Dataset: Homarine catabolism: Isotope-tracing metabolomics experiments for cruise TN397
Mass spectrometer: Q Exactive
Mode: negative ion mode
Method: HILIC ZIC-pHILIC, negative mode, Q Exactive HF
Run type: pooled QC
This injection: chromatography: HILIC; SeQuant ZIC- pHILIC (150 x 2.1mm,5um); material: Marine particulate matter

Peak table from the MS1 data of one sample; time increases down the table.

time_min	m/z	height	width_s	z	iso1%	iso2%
6.30	93.028	7.6e4	35	-	-	-
6.30	94.003	7.4e4	10	-	-	-
6.30	164.057	5.7e4	14	-	-	-
6.30	137.071	5.6e4	12	-	-	-
6.32	93.045	9.1e4	47	-	-	-
6.32	211.073	7.2e4	23	-	-	-
6.33	172.007	2.3e5	17	-	-	-
6.33	61.027	1.1e5	40	-	-	-
6.33	228.069	5.3e4	9	-	-	-
6.33	132.019	5.2e4	30	-	-	-
6.33	147.055	5.0e4	5	-	-	-
6.35	96.044	5.0e4	37	-	-	-
6.35	79.956	5.0e4	16	-	-	-
6.36	171.138	4.9e4	18	-	-	-
6.38	123.030	5.4e4	9	-	-	-
6.39	137.046	6.5e4	6	-	-	-
6.41	84.008	1.9e5	31	-	-	-
6.41	123.067	1.7e5	6	-	-	-
6.41	119.048	8.1e4	6	-	-	-
6.41	169.051	7.4e4	41	-	-	-
6.41	293.176	6.1e4	34	-	-	-
6.41	157.011	6.0e4	20	-	-	-
6.41	237.089	5.7e4	14	-	-	-
6.41	214.109	5.7e4	7	-	-	-
6.41	148.070	5.4e4	14	-	-	-
6.42	251.079	7.4e4	31	-	-	-
6.44	134.046	1.0e5	9	-	-	-
6.44	196.062	7.6e4	22	-	-	-
6.44	200.057	5.2e4	27	-	-	-
6.50	116.933	5.8e4	65	-	-	-
6.52	61.001	4.1e5	7	-	-	-
6.52	131.043	5.9e4	6	-	-	-
6.52	189.089	5.4e4	9	-	-	-
6.52	115.006	5.3e4	25	-	-	-
6.55	243.062	3.0e5	19	-	-	-
6.55	166.062	8.2e4	9	-	-	-
6.55	154.946	6.4e4	5	-	-	-
6.56	111.019	4.1e5	25	-	-	-
6.56	214.081	7.1e4	13	-	-	-
6.58	306.058	1.2e5	12	-	-	-
6.58	61.004	7.5e4	15	-	-	-
6.58	78.966	6.2e4	19	-	-	-
6.61	140.985	7.0e4	12	-	-	-
6.61	108.045	5.9e4	26	-	-	-
6.64	115.050	7.4e4	15	-	-	-
6.68	369.061	1.5e5	9	-	-	-
6.68	119.048	1.2e5	9	-	-	-
6.68	137.082	9.8e4	11	-	-	-
6.68	192.089	8.0e4	7	-	-	-
6.68	203.093	7.4e4	28	-	-	-
6.68	122.054	6.6e4	7	-	-	-
6.68	108.032	6.5e4	8	-	-	-
6.68	99.055	6.4e4	12	-	-	-
6.68	259.095	5.6e4	9	-	-	-
6.68	172.070	5.1e4	14	-	-	-
6.70	122.975	7.3e4	49	-	-	-
6.70	112.014	6.0e4	26	-	-	-
6.70	116.034	5.1e4	18	-	-	-
6.71	87.044	5.0e5	209	-	-	-
6.71	79.956	3.1e5	8	-	-	-
6.71	178.062	1.6e5	8	-	-	-
6.71	133.040	1.4e5	11	-	-	-
6.71	137.046	1.3e5	15	-	-	-
6.71	173.046	1.2e5	8	-	-	-
6.71	176.057	7.4e4	116	-	-	-
6.71	152.082	6.9e4	5	-	-	-
6.71	272.972	6.2e4	4	-	-	-
6.71	126.030	5.6e4	29	-	-	-
6.71	176.046	4.9e4	6	-	-	-
6.73	147.067	5.2e5	15	-	-	-
6.73	159.067	4.9e5	11	-	-	-
6.73	150.066	4.8e5	22	-	-	-
6.73	108.056	3.9e5	11	-	-	-
6.73	135.067	3.9e5	11	-	-	-
6.73	175.062	3.7e5	11	-	-	-
6.73	162.066	3.4e5	12	-	-	-
6.73	177.077	3.2e5	11	-	-	-
6.73	134.071	2.8e5	15	-	-	-
6.73	160.062	2.7e5	6	-	-	-
6.73	149.046	2.6e5	15	-	-	-
6.73	116.024	2.3e5	12	-	-	-
6.73	84.019	2.1e5	5	-	-	-
6.73	179.057	1.9e5	6	-	-	-
6.73	161.046	1.9e5	15	-	-	-
6.73	202.073	1.8e5	11	-	-	-
6.73	190.073	1.7e5	21	-	-	-
6.73	94.040	1.7e5	9	-	-	-
6.73	200.094	1.7e5	15	-	-	-
6.73	137.035	1.6e5	11	-	-	-
6.73	187.062	1.5e5	8	-	-	-
6.73	185.083	1.5e5	13	-	-	-
6.73	225.089	1.5e5	12	-	-	-
6.73	125.990	1.4e5	8	-	-	-
6.73	151.062	1.4e5	7	-	-	-
6.73	164.046	1.2e5	21	-	-	-
6.73	120.019	1.2e5	15	-	-	-
6.73	164.082	1.2e5	10	-	-	-
6.73	117.019	1.1e5	10	-	-	-
6.73	126.066	1.1e5	12	-	-	-
6.73	96.008	1.1e5	11	-	-	-
6.73	154.061	1.1e5	11	-	-	-
6.73	210.078	1.0e5	5	-	-	-
6.73	149.082	1.0e5	10	-	-	-
6.73	147.030	9.8e4	11	-	-	-
6.73	139.062	9.5e4	5	-	-	-
6.73	123.019	9.3e4	11	-	-	-
6.73	110.024	9.0e4	82	-	-	-
6.73	80.024	8.8e4	13	-	-	-
6.73	96.019	7.2e4	15	-	-	-
6.73	90.970	6.2e4	23	-	-	-
6.73	149.035	5.7e4	6	-	-	-
6.73	196.062	5.3e4	11	-	-	-
6.73	215.093	5.2e4	26	-	-	-
6.73	164.057	5.1e4	15	-	-	-
6.74	211.073	8.3e4	11	-	-	-
6.74	239.140	6.7e4	39	-	-	-
6.74	199.062	5.0e4	14	-	-	-
6.77	159.029	1.7e5	15	-	-	-
6.77	336.080	8.2e4	17	-	-	-
6.79	216.089	1.6e5	14	-	-	-
6.79	248.766	6.9e4	10	-	-	-
6.79	94.931	6.2e4	6	-	-	-
6.79	205.073	5.8e4	17	-	-	-
6.79	117.091	5.1e4	9	-	-	-
6.80	119.024	1.7e5	11	-	-	-
6.80	112.040	1.3e5	11	-	-	-
6.80	94.003	1.0e5	17	-	-	-
6.80	110.071	9.2e4	13	-	-	-
6.80	193.073	9.1e4	7	-	-	-
6.80	215.105	8.3e4	13	-	-	-
6.80	139.937	5.8e4	18	-	-	-
6.82	213.089	7.0e4	9	-	-	-
6.82	150.016	5.6e4	11	-	-	-
6.82	249.178	5.2e4	8	-	-	-
6.83	82.960	8.2e4	7	-	-	-
6.83	119.034	7.3e4	59	-	-	-
6.87	214.079	8.8e4	7	-	-	-
6.88	135.970	9.2e4	49	-	-	-
6.90	210.059	1.7e5	23	-	-	-
6.90	213.074	1.2e5	13	-	-	-
6.90	96.019	5.1e4	7	-	-	-
6.91	471.943	8.1e4	13	-	-	-
6.91	103.039	6.9e4	25	-	-	-
6.91	230.105	5.9e4	6	-	-	-
6.91	137.045	5.4e4	6	-	-	-
6.93	61.017	6.0e5	6	-	-	-
6.93	109.005	7.3e4	18	-	-	-
6.96	214.081	9.6e4	13	-	-	-
6.97	135.030	3.8e5	19	-	-	-
6.97	139.016	3.8e5	23	-	-	-
6.97	95.975	8.3e4	38	-	-	-
6.97	77.968	5.7e4	22	-	-	-
6.99	148.043	1.2e5	22	-	-	-
7.00	74.992	7.2e4	19	-	-	-
7.00	129.055	6.0e4	39	-	-	-
7.02	115.006	5.8e4	32	-	-	-
7.04	96.976	3.6e5	182	-	-	-
7.04	214.081	1.1e5	8	-	-	-
7.08	61.001	4.7e5	4	-	-	-
7.08	150.030	7.4e4	5	-	-	-
7.10	81.045	6.1e5	53	-	-	-
7.10	108.019	3.1e5	7	-	-	-
7.10	84.019	2.6e5	4	-	-	-
7.10	160.062	2.3e5	4	-	-	-
7.10	179.057	2.0e5	6	-	-	-
7.10	202.073	1.7e5	7	-	-	-
7.10	178.062	1.3e5	13	-	-	-
7.10	152.046	1.3e5	8	-	-	-
7.10	154.061	1.1e5	7	-	-	-
7.10	112.050	9.9e4	9	-	-	-
7.10	68.024	9.8e4	31	-	-	-
7.10	112.039	9.6e4	20	-	-	-
7.10	80.024	9.6e4	8	-	-	-
7.10	213.088	9.4e4	11	-	-	-
7.10	109.051	9.3e4	8	-	-	-
7.10	151.050	8.7e4	5	-	-	-
7.10	137.046	8.6e4	10	-	-	-
7.10	154.947	7.9e4	21	-	-	-
7.10	93.045	7.5e4	19	-	-	-
7.10	188.057	7.2e4	11	-	-	-
7.10	85.040	6.8e4	30	-	-	-
7.10	191.057	6.2e4	8	-	-	-
7.10	101.034	6.2e4	47	-	-	-
7.10	126.030	6.0e4	9	-	-	-
7.10	143.035	5.9e4	10	-	-	-
7.10	93.020	5.8e4	10	-	-	-
7.10	146.054	5.5e4	6	-	-	-
7.10	147.030	5.4e4	8	-	-	-
7.10	230.105	5.3e4	6	-	-	-
7.11	96.969	5.7e5	4	-	-	-
7.11	228.089	4.9e4	13	-	-	-
7.14	99.055	6.3e4	13	-	-	-
7.14	193.072	6.1e4	5	-	-	-
7.14	146.046	6.0e4	9	-	-	-
7.16	134.054	5.0e4	7	-	-	-
7.17	115.050	5.6e4	18	-	-	-
7.19	298.957	1.3e5	28	-	-	-
7.19	170.996	1.1e5	32	-	-	-
7.22	80.011	5.9e4	34	-	-	-
7.23	61.016	4.7e5	4	-	-	-
